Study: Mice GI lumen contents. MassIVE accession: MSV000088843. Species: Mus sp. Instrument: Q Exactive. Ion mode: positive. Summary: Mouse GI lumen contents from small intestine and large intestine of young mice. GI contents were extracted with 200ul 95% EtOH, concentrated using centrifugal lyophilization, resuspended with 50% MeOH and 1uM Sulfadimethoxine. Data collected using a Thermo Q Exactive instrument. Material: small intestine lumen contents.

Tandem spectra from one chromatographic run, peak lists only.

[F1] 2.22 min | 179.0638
|m/z|rel. int.|
|:-:|:-:|
|64.089|1|
|68.044|2|
|70.942|3|
|84.960|2|
|91.889|2|
|91.892|2|
|95.973|3|
|97.991|1|
|111.968|18|
|133.848|2|
|137.964|2|
|139.963|7|
|155.975|3|
|157.974|2|
|163.032|37|
|164.040|13|
|179.064|100|

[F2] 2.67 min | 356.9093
|m/z|rel. int.|
|:-:|:-:|
|50.927|5|
|73.933|6|
|90.977|100|
|214.843|7|
|220.934|52|
|288.922|26|
|334.858|9|

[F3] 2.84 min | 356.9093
|m/z|rel. int.|
|:-:|:-:|
|63.052|6|
|64.051|4|
|65.919|4|
|90.977|100|
|202.107|6|
|213.248|5|
|220.934|66|
|234.762|6|
|288.922|20|
|318.675|6|

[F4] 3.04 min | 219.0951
|m/z|rel. int.|
|:-:|:-:|
|70.065|3|
|78.021|4|
|78.970|4|
|82.945|12|
|88.076|5|
|90.977|100|
|105.131|4|
|106.086|5|
|118.086|4|
|144.882|4|
|158.085|4|
|165.048|25|
|178.056|8|
|200.201|5|
|203.064|9|
|219.095|92|

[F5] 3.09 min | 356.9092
|m/z|rel. int.|
|:-:|:-:|
|50.028|4|
|62.992|5|
|74.904|4|
|87.114|4|
|90.977|100|
|98.918|5|
|120.981|5|
|218.909|5|
|220.934|61|
|226.795|6|
|278.155|6|
|288.921|33|
|292.345|5|
|334.409|4|

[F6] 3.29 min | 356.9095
|m/z|rel. int.|
|:-:|:-:|
|90.977|100|
|91.862|4|
|91.890|5|
|131.043|4|
|220.934|59|
|257.241|4|
|288.922|24|
|290.926|4|
|305.173|4|
|314.015|4|
|346.101|4|

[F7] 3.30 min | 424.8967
|m/z|rel. int.|
|:-:|:-:|
|80.948|8|
|90.977|100|
|107.071|5|
|111.017|6|
|124.887|6|
|152.030|7|
|220.934|58|
|226.011|6|
|278.777|6|
|288.922|33|
|365.425|6|

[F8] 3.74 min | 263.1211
|m/z|rel. int.|
|:-:|:-:|
|64.080|2|
|80.948|4|
|81.070|2|
|128.954|13|
|164.040|29|
|165.048|35|
|166.052|2|
|187.936|2|
|189.048|2|
|189.091|3|
|199.888|2|
|212.181|2|
|231.160|2|
|263.121|100|

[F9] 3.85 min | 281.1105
|m/z|rel. int.|
|:-:|:-:|
|82.945|18|
|90.977|18|
|117.070|13|
|118.063|6|
|133.968|6|
|163.032|9|
|164.040|17|
|165.048|22|
|179.034|11|
|197.045|7|
|207.997|6|
|214.138|7|
|216.951|21|
|221.074|22|
|249.069|100|
|250.072|10|
|251.065|8|
|281.111|28|

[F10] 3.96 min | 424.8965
|m/z|rel. int.|
|:-:|:-:|
|90.977|100|
|124.908|5|
|220.934|62|
|220.945|8|
|225.119|5|
|288.922|36|
|356.722|5|
|368.909|5|
|394.659|5|

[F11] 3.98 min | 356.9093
|m/z|rel. int.|
|:-:|:-:|
|73.086|3|
|81.067|3|
|90.977|100|
|123.051|3|
|141.966|3|
|160.088|3|
|164.190|3|
|181.935|3|
|194.857|3|
|220.934|61|
|221.938|4|
|284.108|3|
|288.922|28|
|307.261|4|

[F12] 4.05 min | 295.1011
|m/z|rel. int.|
|:-:|:-:|
|80.948|1|
|90.977|16|
|113.060|1|
|132.068|1|
|133.076|27|
|134.079|2|
|148.146|1|
|158.964|7|
|163.032|21|
|164.035|1|
|164.041|1|
|165.048|1|
|171.138|1|
|226.951|1|
|232.928|1|
|237.126|2|
|295.101|100|

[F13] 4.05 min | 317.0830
|m/z|rel. int.|
|:-:|:-:|
|65.950|7|
|81.885|7|
|90.977|11|
|95.086|12|
|122.041|7|
|123.080|9|
|160.088|7|
|176.882|7|
|300.109|8|
|317.083|100|

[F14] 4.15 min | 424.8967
|m/z|rel. int.|
|:-:|:-:|
|68.040|4|
|86.085|4|
|86.942|4|
|90.977|100|
|102.902|4|
|147.089|5|
|220.935|71|
|265.846|5|
|288.922|31|
|318.150|5|
|420.820|5|

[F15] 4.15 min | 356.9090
|m/z|rel. int.|
|:-:|:-:|
|69.061|2|
|90.977|100|
|133.907|4|
|168.017|3|
|172.046|3|
|220.934|71|
|244.219|3|
|288.922|29|

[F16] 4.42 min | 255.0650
|m/z|rel. int.|
|:-:|:-:|
|57.070|5|
|69.070|4|
|83.086|5|
|84.960|6|
|88.096|3|
|89.060|6|
|95.085|4|
|98.059|4|
|109.101|5|
|121.102|6|
|123.080|4|
|137.096|4|
|159.117|4|
|180.890|4|
|212.797|4|
|232.928|4|
|239.149|6|
|255.065|100|

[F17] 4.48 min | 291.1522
|m/z|rel. int.|
|:-:|:-:|
|68.038|3|
|90.977|9|
|111.117|5|
|116.896|4|
|164.040|27|
|165.048|31|
|174.153|4|
|183.841|4|
|291.152|100|

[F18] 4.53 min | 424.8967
|m/z|rel. int.|
|:-:|:-:|
|86.063|4|
|90.977|100|
|126.968|3|
|127.016|4|
|127.074|4|
|171.855|4|
|180.124|4|
|190.926|4|
|196.002|4|
|220.934|53|
|247.892|4|
|288.921|29|
|336.863|6|

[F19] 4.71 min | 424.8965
|m/z|rel. int.|
|:-:|:-:|
|57.917|5|
|72.878|4|
|90.977|100|
|220.934|68|
|247.985|5|
|288.922|31|
|301.958|6|
|316.082|5|

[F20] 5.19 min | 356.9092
|m/z|rel. int.|
|:-:|:-:|
|80.948|5|
|90.890|4|
|90.977|100|
|99.080|4|
|133.878|4|
|220.934|72|
|221.938|5|
|238.043|4|
|288.922|25|
|289.172|5|
|341.181|5|

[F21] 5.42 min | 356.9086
|m/z|rel. int.|
|:-:|:-:|
|55.014|3|
|57.065|3|
|71.061|3|
|90.977|100|
|93.039|4|
|114.844|4|
|140.172|5|
|185.065|4|
|220.934|59|
|288.922|19|

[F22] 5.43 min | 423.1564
|m/z|rel. int.|
|:-:|:-:|
|64.085|4|
|82.945|5|
|89.059|9|
|90.977|100|
|95.079|5|
|95.085|5|
|158.963|5|
|163.835|5|
|193.782|5|
|219.801|5|
|220.934|58|
|226.952|6|
|288.922|26|
|383.739|5|

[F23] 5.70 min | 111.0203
|m/z|rel. int.|
|:-:|:-:|
|56.965|3|
|58.066|5|
|68.982|3|
|70.065|13|
|72.937|7|
|77.999|58|
|78.999|11|
|79.018|5|
|79.997|3|
|87.004|100|
|88.004|71|
|89.002|33|
|90.948|4|
|91.892|4|
|96.009|5|
|97.010|21|
|98.007|4|
|100.024|3|

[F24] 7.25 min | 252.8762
|m/z|rel. int.|
|:-:|:-:|
|58.004|4|
|69.891|4|
|84.889|4|
|86.084|4|
|87.044|11|
|95.085|4|
|125.024|4|
|184.889|100|
|185.889|18|
|194.073|4|
|201.092|5|
|212.237|4|
|228.900|4|

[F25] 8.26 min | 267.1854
|m/z|rel. int.|
|:-:|:-:|
|57.070|2|
|60.045|2|
|69.070|1|
|83.086|2|
|90.977|100|
|97.101|3|
|98.984|2|
|104.010|1|
|137.998|1|
|158.964|31|
|162.074|1|
|166.065|5|
|183.092|14|
|184.095|2|
|184.889|2|
|200.863|4|
|226.252|2|
|267.186|27|

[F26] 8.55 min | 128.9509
|m/z|rel. int.|
|:-:|:-:|
|68.994|2|
|77.001|4|
|77.999|54|
|84.044|1|
|86.006|7|
|87.004|100|
|88.953|4|
|96.009|3|
|110.020|1|
|111.968|5|
|112.967|2|
|113.964|68|
